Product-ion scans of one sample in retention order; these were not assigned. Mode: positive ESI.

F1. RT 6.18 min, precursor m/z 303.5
idx | mass | Rel. Int.
1 | 82.1 | 110
2 | 105.1 | 58
3 | 108.2 | 31
4 | 119.2 | 34
5 | 150.2 | 58
6 | 182.3 | 999

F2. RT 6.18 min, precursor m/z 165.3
idx | mass | Rel. Int.
1 | 55.1 | 127
2 | 67.1 | 351
3 | 69.1 | 56
4 | 79.1 | 128
5 | 81.2 | 151
6 | 90.9 | 37
7 | 91.1 | 245
8 | 95.1 | 149
9 | 95.2 | 249
10 | 105.2 | 200
11 | 109.2 | 130
12 | 109.2 | 212
13 | 119.2 | 406
14 | 123.2 | 301
15 | 137.2 | 999
16 | 140.2 | 35
17 | 141.9 | 34
18 | 146.8 | 48
19 | 147.2 | 166
20 | 165.2 | 126
21 | 165.3 | 661
22 | 165.3 | 143

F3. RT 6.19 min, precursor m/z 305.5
idx | mass | Rel. Int.
1 | 82.1 | 116
2 | 83.2 | 49
3 | 105.1 | 72
4 | 106.1 | 42
5 | 108.2 | 28
6 | 109.2 | 18
7 | 119.2 | 23
8 | 120.2 | 21
9 | 150.2 | 53
10 | 151.2 | 55
11 | 182.3 | 603
12 | 183.3 | 877
13 | 273.4 | 18
14 | 274.4 | 19
15 | 305.5 | 999
16 | 305.5 | 19

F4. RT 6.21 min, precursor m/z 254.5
idx | mass | Rel. Int.
1 | 84.2 | 266
2 | 107.2 | 28
3 | 109.2 | 33
4 | 111.2 | 166
5 | 121.2 | 39
6 | 149.2 | 28
7 | 167.3 | 69
8 | 194.3 | 26
9 | 198.3 | 69
10 | 209.3 | 27
11 | 236.4 | 66
12 | 237.3 | 44
13 | 254.4 | 27
14 | 254.4 | 61
15 | 254.4 | 26
16 | 254.5 | 999

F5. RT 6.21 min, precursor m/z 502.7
idx | mass | Rel. Int.
1 | 361.5 | 315
2 | 375.5 | 310
3 | 389.5 | 452
4 | 403.5 | 281
5 | 403.6 | 298
6 | 407.5 | 499
7 | 417.5 | 285
8 | 421.6 | 455
9 | 435.6 | 563
10 | 435.6 | 291
11 | 449.6 | 714
12 | 449.6 | 489
13 | 450.6 | 364
14 | 453.6 | 448
15 | 467.6 | 999
16 | 467.7 | 523
17 | 468.6 | 414
18 | 468.7 | 183
19 | 485.7 | 309
20 | 502.7 | 278
21 | 502.7 | 392
22 | 502.8 | 311

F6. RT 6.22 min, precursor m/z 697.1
idx | mass | Rel. Int.
1 | 87.1 | 195
2 | 89.1 | 999
3 | 90.2 | 46
4 | 130.2 | 32
5 | 131.2 | 70
6 | 133.2 | 929
7 | 134.2 | 74
8 | 173.5 | 65
9 | 173.5 | 38
10 | 175.3 | 37
11 | 177.3 | 269
12 | 221.4 | 63
13 | 259.5 | 45
14 | 283.5 | 38
15 | 327.5 | 27
16 | 353.6 | 47
17 | 636.0 | 21
18 | 680.1 | 392
19 | 681.1 | 218
20 | 697.1 | 283

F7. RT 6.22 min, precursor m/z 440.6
idx | mass | Rel. Int.
1 | 299.4 | 215
2 | 327.4 | 198
3 | 345.5 | 305
4 | 359.5 | 330
5 | 373.5 | 268
6 | 377.5 | 227
7 | 377.5 | 281
8 | 387.5 | 438
9 | 391.5 | 220
10 | 405.5 | 360
11 | 405.6 | 999
12 | 422.6 | 208
13 | 423.5 | 335
14 | 423.6 | 660
15 | 440.6 | 238
16 | 440.6 | 520
17 | 440.7 | 245
18 | 440.7 | 126

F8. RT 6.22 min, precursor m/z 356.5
idx | mass | Rel. Int.
1 | 117.2 | 999
2 | 130.2 | 142
3 | 233.3 | 80
4 | 261.4 | 112
5 | 275.4 | 105
6 | 279.4 | 103
7 | 293.4 | 107
8 | 303.4 | 121
9 | 307.4 | 81
10 | 321.4 | 83
11 | 321.5 | 245
12 | 339.4 | 79
13 | 339.5 | 208
14 | 356.5 | 85
15 | 356.5 | 110
16 | 356.6 | 125

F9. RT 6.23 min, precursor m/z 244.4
idx | mass | Rel. Int.
1 | 81.2 | 44
2 | 109.2 | 23
3 | 124.2 | 251
4 | 141.2 | 28
5 | 152.2 | 81
6 | 156.3 | 152
7 | 173.5 | 27
8 | 184.3 | 702
9 | 212.3 | 999
10 | 244.4 | 21
11 | 244.4 | 30
12 | 244.4 | 31

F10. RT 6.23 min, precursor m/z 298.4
idx | mass | Rel. Int.
1 | 69.1 | 100
2 | 106.2 | 999
3 | 206.3 | 237
4 | 221.3 | 302
5 | 238.3 | 339
6 | 239.4 | 484
7 | 263.4 | 391
8 | 266.4 | 449
9 | 281.3 | 262
10 | 281.4 | 359
11 | 298.5 | 692
12 | 298.5 | 390

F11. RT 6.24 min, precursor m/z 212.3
idx | mass | Rel. Int.
1 | 55.1 | 28
2 | 69.1 | 25
3 | 81.2 | 163
4 | 89.0 | 82
5 | 96.2 | 91
6 | 124.2 | 745
7 | 138.2 | 61
8 | 152.2 | 124
9 | 152.3 | 227
10 | 156.3 | 304
11 | 166.3 | 79
12 | 173.5 | 83
13 | 177.3 | 64
14 | 180.3 | 74
15 | 184.3 | 999
16 | 194.3 | 86
17 | 195.3 | 70
18 | 212.3 | 450
19 | 212.3 | 212

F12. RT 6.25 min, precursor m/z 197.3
idx | mass | Rel. Int.
1 | 52.0 | 52
2 | 55.1 | 103
3 | 69.1 | 79
4 | 71.1 | 293
5 | 73.0 | 49
6 | 79.1 | 250
7 | 81.1 | 224
8 | 81.2 | 297
9 | 85.1 | 117
10 | 91.1 | 392
11 | 93.1 | 53
12 | 93.2 | 705
13 | 95.1 | 442
14 | 99.1 | 709
15 | 109.2 | 336
16 | 114.1 | 68
17 | 116.1 | 50
18 | 119.2 | 254
19 | 123.2 | 143
20 | 123.2 | 244
21 | 126.9 | 54
22 | 133.2 | 628
23 | 137.2 | 500
24 | 137.2 | 555
25 | 151.3 | 656
26 | 160.0 | 52
27 | 179.3 | 999
28 | 197.3 | 536

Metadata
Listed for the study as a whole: Synechococcus, environmental samples
Instrument: Orbitrap ID-X
Study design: Interlaboratory comparison of LC-MS analysis of marine dissolved organic matter and algal extracts. Samples include algal extracts (A), a mixture (M), and dilutions/mixtures thereof, with blanks and QC mixes measured in triplicate in positive mode.
Extract: PPL solid-phase extraction
Method: Orbitrap ID-X, positive mode, MS2
Material: marine dissolved organic matter
Title: DOM Interlab-LCMS 2021 - lab13
Repository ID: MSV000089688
